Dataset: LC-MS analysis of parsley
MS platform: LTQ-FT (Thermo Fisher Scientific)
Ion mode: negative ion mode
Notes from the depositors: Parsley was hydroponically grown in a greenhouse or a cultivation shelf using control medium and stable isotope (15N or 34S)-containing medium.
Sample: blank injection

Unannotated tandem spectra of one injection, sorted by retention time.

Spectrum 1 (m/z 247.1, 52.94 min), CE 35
strong (>30%): 229.1

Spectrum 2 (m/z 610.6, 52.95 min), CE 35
strong (>30%): 592.4 582.7 574.3 564.9 563.9 550.4
medium (5-30%): 601.4 591.5 583.8 549.4 548.2 543.1 542.0 526.7 525.6 514.0 504.9 216.2

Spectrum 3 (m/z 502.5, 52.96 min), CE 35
strong (>30%): 483.8 466.3 457.0 456.1 406.2
medium (5-30%): 492.9 485.1 478.1 475.1 467.2 465.0 442.2 440.6 434.1 418.3 375.3 257.9 244.9

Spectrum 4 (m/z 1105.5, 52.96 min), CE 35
strong (>30%): 1087.0 1061.2
medium (5-30%): 876.2 743.9

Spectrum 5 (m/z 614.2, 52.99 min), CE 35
strong (>30%): 599.9 597.1 596.4 595.7 593.9 591.0 585.7 577.9 570.5 568.9 543.9 534.2 522.0 500.4 430.9 360.6
medium (5-30%): 567.3

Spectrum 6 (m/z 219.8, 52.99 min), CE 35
strong (>30%): 201.9
medium (5-30%): 219.8 201.2 176.0 175.0

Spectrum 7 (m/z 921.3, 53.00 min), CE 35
strong (>30%): 901.7 878.8 648.3

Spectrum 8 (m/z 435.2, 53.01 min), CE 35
strong (>30%): 417.0 389.1
medium (5-30%): 420.4 407.2 370.9 367.3 353.0 347.3 339.3 321.8 288.9 286.9 258.9
weak (<5%): 331.1 277.4

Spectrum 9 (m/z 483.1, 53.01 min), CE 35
strong (>30%): 465.2 451.5 437.0 436.1 397.6
medium (5-30%): 474.4 466.3 456.0 439.4 438.8 437.6 421.9 415.3 409.2 367.0 265.2 221.9 191.1

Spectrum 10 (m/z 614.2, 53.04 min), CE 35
strong (>30%): 605.5 597.0 596.2 579.5 567.9 547.0 483.2 396.4 329.2
medium (5-30%): 598.4 595.6 581.5 569.0 552.2 540.8 540.2 485.1 462.0

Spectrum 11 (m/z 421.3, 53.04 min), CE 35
strong (>30%): 403.1 375.2 357.4
medium (5-30%): 419.0 398.5 386.3 385.7 384.7 383.0 378.0 377.1 373.8 353.9 341.4 333.2 325.2 294.2 205.2

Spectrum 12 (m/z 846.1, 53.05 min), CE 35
strong (>30%): 837.5 836.5 825.7 799.7
medium (5-30%): 827.8 811.1 804.7 801.9 783.0 776.6 755.8 733.8 728.3 706.7 493.4

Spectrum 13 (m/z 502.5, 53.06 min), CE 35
strong (>30%): 484.4 457.9
medium (5-30%): 502.2 485.4 483.2 479.8 474.7 474.0 466.4 464.3 457.0 456.0 450.1 434.9 420.1 406.3 375.0 353.0

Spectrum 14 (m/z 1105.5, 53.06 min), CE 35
strong (>30%): 1105.6 1095.1 1089.4 1085.9 802.7

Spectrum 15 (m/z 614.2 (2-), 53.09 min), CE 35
strong (>30%): 596.5 568.1
medium (5-30%): 613.8 605.1 595.7 593.4 591.2 578.1 576.3 570.1 531.1 512.2 467.9
weak (<5%): 482.6

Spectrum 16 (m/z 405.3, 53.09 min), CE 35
strong (>30%): 359.1
medium (5-30%): 391.1 388.2 387.2 370.1 343.4 341.4
weak (<5%): 361.9 361.0

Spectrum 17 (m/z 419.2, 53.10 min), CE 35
strong (>30%): 400.9 384.1 373.1 355.4
medium (5-30%): 409.5 404.2 391.0 383.3 373.8 372.0 358.1 351.3 331.1 303.3 275.2 273.2 221.7
weak (<5%): 401.8

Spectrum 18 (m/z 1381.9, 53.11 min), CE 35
strong (>30%): 1220.9
medium (5-30%): 1285.4

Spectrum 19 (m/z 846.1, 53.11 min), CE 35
strong (>30%): 827.3 823.7 790.7 782.5 772.9 726.1 363.2
medium (5-30%): 829.9 828.5 803.7 801.3 799.6 729.1

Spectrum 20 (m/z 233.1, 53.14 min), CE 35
strong (>30%): 215.1

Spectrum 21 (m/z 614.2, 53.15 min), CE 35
strong (>30%): 611.6 597.1 596.3 591.6 578.1 568.7 530.3
medium (5-30%): 595.7 571.6 570.7 556.1 552.1 551.2 531.1 510.3 496.8 321.1 201.1

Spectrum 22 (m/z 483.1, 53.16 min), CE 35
strong (>30%): 446.8 436.8 409.1
medium (5-30%): 482.9 466.6 465.7 464.7 463.1 442.0 440.5 437.8 419.0 415.9 399.6 347.2 335.3 334.4 215.0

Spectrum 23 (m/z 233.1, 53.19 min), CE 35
strong (>30%): 215.1

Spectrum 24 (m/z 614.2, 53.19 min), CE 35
strong (>30%): 595.7 584.9 569.8 568.7 553.2 551.8
medium (5-30%): 596.7 578.3 556.9 550.2 546.4 529.2 515.3 511.2 505.7 482.1 465.9 305.1

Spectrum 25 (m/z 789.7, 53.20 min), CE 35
strong (>30%): 780.4 771.8 695.8 619.7 502.2
medium (5-30%): 784.4 766.7 756.3 743.2 724.9 721.7 696.9 612.1 532.1

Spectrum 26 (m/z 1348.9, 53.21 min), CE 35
strong (>30%): 1349.1 1335.5

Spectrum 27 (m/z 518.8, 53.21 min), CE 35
strong (>30%): 501.3 500.2 483.3 482.1 474.1 471.9 236.7
medium (5-30%): 510.8 502.0 495.6 472.7 458.3 456.2 427.4 424.9 423.3 422.0 365.4

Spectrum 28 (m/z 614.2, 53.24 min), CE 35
strong (>30%): 597.0 595.7 570.0 567.8 552.1 546.0 435.8 386.1 357.2
medium (5-30%): 605.9 577.8 569.4 556.5 516.1

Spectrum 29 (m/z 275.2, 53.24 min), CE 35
strong (>30%): 257.2

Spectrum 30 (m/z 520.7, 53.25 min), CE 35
strong (>30%): 511.6 502.6 484.3 479.2 474.6
medium (5-30%): 520.5 503.3 501.7 494.7 493.3 485.3 482.4 475.4 463.1 448.1 446.2 440.0 434.2

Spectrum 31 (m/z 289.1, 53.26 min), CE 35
strong (>30%): 271.3
medium (5-30%): 253.3
weak (<5%): 227.1

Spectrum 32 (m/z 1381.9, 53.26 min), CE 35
strong (>30%): 1382.1 1098.7
medium (5-30%): 1301.1

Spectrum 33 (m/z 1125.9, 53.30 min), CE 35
strong (>30%): 1126.1 1107.7 1088.4

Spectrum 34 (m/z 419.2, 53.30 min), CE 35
strong (>30%): 400.9 383.7 373.3
medium (5-30%): 401.9 375.1 365.8 355.3 339.4 337.3 331.5 329.2 301.3 273.1 272.0 271.1 258.8 169.0
weak (<5%): 354.6

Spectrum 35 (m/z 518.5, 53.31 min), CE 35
strong (>30%): 518.6 509.4 501.1 500.3 498.1 483.5 482.2 474.4 472.0 455.2 446.1 443.9 387.9 348.8
medium (5-30%): 456.3 453.1 450.2 447.2

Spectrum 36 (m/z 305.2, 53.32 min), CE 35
strong (>30%): 287.1
medium (5-30%): 269.3 259.1 227.3 209.0 174.9

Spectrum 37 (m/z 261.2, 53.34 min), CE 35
strong (>30%): 243.3

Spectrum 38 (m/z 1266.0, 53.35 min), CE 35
strong (>30%): 1256.7 1106.1
medium (5-30%): 1006.2

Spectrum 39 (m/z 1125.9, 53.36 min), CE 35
strong (>30%): 1125.8 1084.4 1012.1 971.8

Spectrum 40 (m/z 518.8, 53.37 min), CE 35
strong (>30%): 501.1 498.0 482.3 475.1 473.6 472.3
medium (5-30%): 518.7 510.5 494.7 483.2 481.1 476.0 456.5 418.4 389.4 372.4 262.2 232.3

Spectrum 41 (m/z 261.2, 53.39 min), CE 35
strong (>30%): 243.2
weak (<5%): 217.0

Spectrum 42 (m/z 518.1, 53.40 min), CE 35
strong (>30%): 517.7 499.9 482.2 472.1 471.2
medium (5-30%): 480.4 474.1 463.5 447.6 446.3 443.2 433.7 428.1 415.6 261.7 237.4

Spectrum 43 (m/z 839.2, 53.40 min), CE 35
strong (>30%): 830.3 826.8 820.8 812.9 810.7 783.0 675.0
medium (5-30%): 833.8 823.9 819.0 803.0 800.7 754.8 751.5 731.2 612.3 489.5

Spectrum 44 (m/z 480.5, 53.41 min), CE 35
strong (>30%): 462.9 462.1 444.1 437.0 436.1 419.1 384.1 382.4 332.2
medium (5-30%): 435.0 433.9 421.2 417.5 406.9 393.0 351.9 335.1 232.8

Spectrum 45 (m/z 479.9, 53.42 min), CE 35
strong (>30%): 434.1 433.3
medium (5-30%): 479.7 462.0 461.2 456.7 450.6 444.2 442.8 436.0 425.3 419.1 415.5 392.9 392.2 333.1 332.0 331.0

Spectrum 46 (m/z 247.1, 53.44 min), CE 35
strong (>30%): 229.1

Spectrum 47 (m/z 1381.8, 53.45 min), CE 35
strong (>30%): 1220.9

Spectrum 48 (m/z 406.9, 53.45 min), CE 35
strong (>30%): 389.0 311.0
medium (5-30%): 389.6 387.0 369.8 361.2 360.3 293.0 249.1
weak (<5%): 339.2 151.1

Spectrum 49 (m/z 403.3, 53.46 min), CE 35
strong (>30%): 385.2 357.2 339.5
medium (5-30%): 377.1 367.1 359.1 345.2 335.3 316.8 299.3 185.3
weak (<5%): 360.3 341.9 325.1 307.1 304.2 249.4 233.3

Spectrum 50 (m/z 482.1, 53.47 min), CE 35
strong (>30%): 446.5 436.4 435.3 398.2
medium (5-30%): 472.9 464.4 463.6 462.2 455.5 437.1 420.2 419.4 403.7 386.6 383.5 369.3 221.7 217.1

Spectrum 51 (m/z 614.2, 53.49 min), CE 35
strong (>30%): 596.8 595.8 569.7 567.9 552.9 549.8
medium (5-30%): 614.2 599.2 591.1 586.0 555.8 524.4 513.3 467.1 439.4 355.3

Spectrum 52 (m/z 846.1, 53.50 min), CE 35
strong (>30%): 846.4 828.2 818.3 809.5 804.6 803.0 799.5 642.3 555.7

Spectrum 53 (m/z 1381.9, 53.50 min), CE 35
strong (>30%): 1381.8 1373.2 1246.7

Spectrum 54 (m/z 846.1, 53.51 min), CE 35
strong (>30%): 831.8 824.8 819.3 803.1 802.0 662.6 384.3
medium (5-30%): 829.0 801.0 783.1

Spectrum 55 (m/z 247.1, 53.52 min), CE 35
strong (>30%): 229.1

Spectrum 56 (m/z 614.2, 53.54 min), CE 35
strong (>30%): 596.8 578.3 567.5 546.1
medium (5-30%): 614.4 605.5 587.4 575.1 573.8 570.1 569.1 556.3 551.2 529.4 521.7 440.8 400.7 296.0

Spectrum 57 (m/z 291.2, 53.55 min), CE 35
strong (>30%): 273.2
medium (5-30%): 255.2 229.2 213.2
weak (<5%): 275.3 247.0

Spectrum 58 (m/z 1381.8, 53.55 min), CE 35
strong (>30%): 1363.5 1353.9 1337.8

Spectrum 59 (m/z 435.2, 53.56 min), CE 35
strong (>30%): 417.0 389.2
medium (5-30%): 427.9 417.8 415.4 410.0 406.7 400.3 392.0 391.3 388.6 377.4 366.9 363.8 342.0 331.6 289.0 273.1

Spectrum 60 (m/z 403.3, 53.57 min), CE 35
strong (>30%): 385.0 357.0 339.2
medium (5-30%): 367.4 359.7 358.9 345.2 343.1 318.2 315.5 311.0 306.6 289.2 227.0 215.3 182.2
weak (<5%): 389.0 232.7

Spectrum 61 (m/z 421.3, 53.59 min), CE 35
strong (>30%): 375.1 357.4
medium (5-30%): 420.9 403.1 401.4 389.8 386.2 385.2 377.2 358.4 356.7 353.2 325.4 315.9 314.9 243.1
weak (<5%): 361.2 318.9

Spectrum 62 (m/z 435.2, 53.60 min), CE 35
strong (>30%): 418.8 417.8 389.1
medium (5-30%): 400.3 391.9 390.4 384.9 374.4 372.5 371.8 367.0 366.4 365.2 348.9 347.4 345.6 339.1 277.3

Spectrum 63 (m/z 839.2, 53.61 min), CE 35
strong (>30%): 792.8
medium (5-30%): 821.6 816.7 796.1 770.7 731.3 730.1 610.2

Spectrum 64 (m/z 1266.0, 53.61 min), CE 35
strong (>30%): 1106.1
medium (5-30%): 1027.5 1006.1

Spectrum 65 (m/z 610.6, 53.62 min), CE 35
strong (>30%): 601.5 595.1 593.3 592.2 591.4 579.3 565.0 445.6
medium (5-30%): 566.1 558.1 551.7 549.7 523.5 521.0 514.5 494.1 343.3

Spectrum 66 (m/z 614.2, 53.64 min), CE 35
strong (>30%): 604.6 596.8 596.1 593.0 557.2 542.7 513.0 228.4
medium (5-30%): 614.1 578.3 568.8 568.1 470.0 438.3 385.4

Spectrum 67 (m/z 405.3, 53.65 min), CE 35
strong (>30%): 359.1
medium (5-30%): 387.0 370.2 341.5

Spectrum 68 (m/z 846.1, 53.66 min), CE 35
strong (>30%): 828.9 817.8 814.2 773.7 357.3
medium (5-30%): 827.5 802.7 758.0 742.9 682.4

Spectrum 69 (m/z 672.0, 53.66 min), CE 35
strong (>30%): 582.2 565.0 556.1 538.4 505.6 325.4 311.0
medium (5-30%): 668.1 653.4 646.5 634.7 628.4 625.9 575.1 480.4 341.1

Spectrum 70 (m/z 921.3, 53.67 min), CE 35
strong (>30%): 911.8 891.6 875.3 803.0
medium (5-30%): 877.0 874.5 852.8 836.4 577.4

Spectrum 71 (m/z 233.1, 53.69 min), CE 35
strong (>30%): 215.1

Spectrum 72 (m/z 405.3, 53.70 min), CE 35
strong (>30%): 359.3
medium (5-30%): 370.2 361.2 341.6 331.0
weak (<5%): 388.8 319.5 317.2

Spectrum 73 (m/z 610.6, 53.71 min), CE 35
strong (>30%): 591.9 564.4
medium (5-30%): 601.0 594.5 575.2 574.3 548.5 539.2 533.3 530.2 524.0 519.9 518.6 498.0 452.8 408.2 397.0 368.7

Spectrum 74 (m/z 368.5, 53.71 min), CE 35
strong (>30%): 350.1 331.8 330.2 325.1 324.1 323.0 322.0 273.1 272.1
medium (5-30%): 351.9 350.8 333.0 305.2 296.9 220.8 201.9 187.4 127.1
